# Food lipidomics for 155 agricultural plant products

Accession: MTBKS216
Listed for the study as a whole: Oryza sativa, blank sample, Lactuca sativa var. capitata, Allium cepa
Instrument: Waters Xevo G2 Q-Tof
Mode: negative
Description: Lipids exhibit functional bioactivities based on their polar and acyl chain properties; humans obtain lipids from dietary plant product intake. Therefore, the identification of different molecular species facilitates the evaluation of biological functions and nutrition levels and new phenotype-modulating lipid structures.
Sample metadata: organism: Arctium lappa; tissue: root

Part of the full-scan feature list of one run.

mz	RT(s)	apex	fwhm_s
753.4095	465	2.1e2	2
142.8818	466	2.7e2	2
195.8093	466	3.5e2	2
146.8771	466	3.0e2	1
124.0547	466	1.4e2	2
697.4741	466	4.9e2	2
694.4441	467	4.8e2	3
187.9380	467	2.3e2	1
123.0544	467	1.9e2	1
757.4363	467	1.5e2	1
870.6004	467	2.4e2	2
791.4305	468	4.2e2	2
146.9673	468	2.2e2	1
144.8831	468	3.3e2	5
791.4124	468	2.8e2	5
142.8798	468	2.4e2	2
691.4310	468	3.6e2	2
320.7188	469	3.7e2	3
756.4444	469	2.2e2	4
139.0058	469	2.1e2	3
673.4786	470	2.7e2	5
137.0096	470	1.8e2	3
150.0662	470	1.8e2	2
123.0561	471	2.4e2	1
324.7175	471	1.5e2	4
793.4131	471	1.8e2	3
148.0481	471	4.0e2	1
769.4355	471	3.2e2	2
146.9654	471	3.0e2	2
199.8055	471	1.5e2	2
669.4572	472	4.2e2	3
870.6528	472	1.9e2	1
729.4236	472	1.6e2	2
691.4416	472	2.5e2	3
734.4733	472	1.4e2	2
320.7172	473	2.2e2	3
286.7521	473	1.9e2	2
100.9306	473	2.3e2	2
197.8116	473	3.1e2	2
123.0582	473	2.4e2	1
795.4566	473	2.2e2	2
673.4822	474	3.7e2	2
148.0551	474	1.8e2	2
106.0418	474	3.9e2	1
144.8795	474	3.8e2	2
139.0105	474	2.8e2	1
673.4706	475	2.6e2	4
124.0499	475	1.8e2	4
778.4365	475	1.4e2	1
697.4747	475	3.8e2	2
770.4388	475	3.3e2	1
691.4388	475	2.2e2	2
199.8075	475	2.2e2	4
106.0397	475	2.0e2	2
739.4551	475	1.8e2	2
324.7224	476	2.8e2	1
286.7558	476	1.7e2	2
142.8838	476	2.6e2	1
123.0579	476	2.0e2	2
219.8508	477	2.1e2	2
110.0416	477	1.8e2	2
226.8972	477	1.5e2	1
694.4465	477	4.4e2	3
697.4809	478	4.4e2	2
148.0558	478	3.2e2	3
734.4637	478	2.7e2	2
195.8098	478	2.5e2	2
137.0342	478	3.6e2	1
697.4710	479	5.4e2	1
791.4174	479	3.5e2	3
197.8077	479	3.8e2	2
793.4371	479	2.7e2	2
139.0070	479	1.8e2	3
971.7877	479	2.6e2	3
485.2772	480	2.0e2	2
757.4477	480	1.7e2	1
870.6243	480	1.6e2	3
739.4594	480	1.4e2	2
795.4276	480	2.8e2	2
195.8151	480	2.6e2	5
782.4687	480	1.6e2	2
197.8111	480	3.0e2	7
793.4269	480	1.7e2	2
1445.9428	480	1.6e2	5
160.8466	480	1.5e2	3
144.8817	480	4.1e2	5
106.0420	481	4.6e2	2
123.0531	481	1.8e2	2
124.0518	481	1.4e2	1
320.7197	481	2.7e2	1
791.3859	481	2.3e2	1
691.4358	481	5.0e2	2
769.4264	481	3.8e2	1
199.8056	481	3.5e2	2
219.8441	481	2.1e2	5
753.4103	481	1.9e2	3
123.0568	482	2.7e2	2
100.9363	482	1.9e2	3
794.4505	482	1.7e2	2
195.8116	482	3.2e2	2
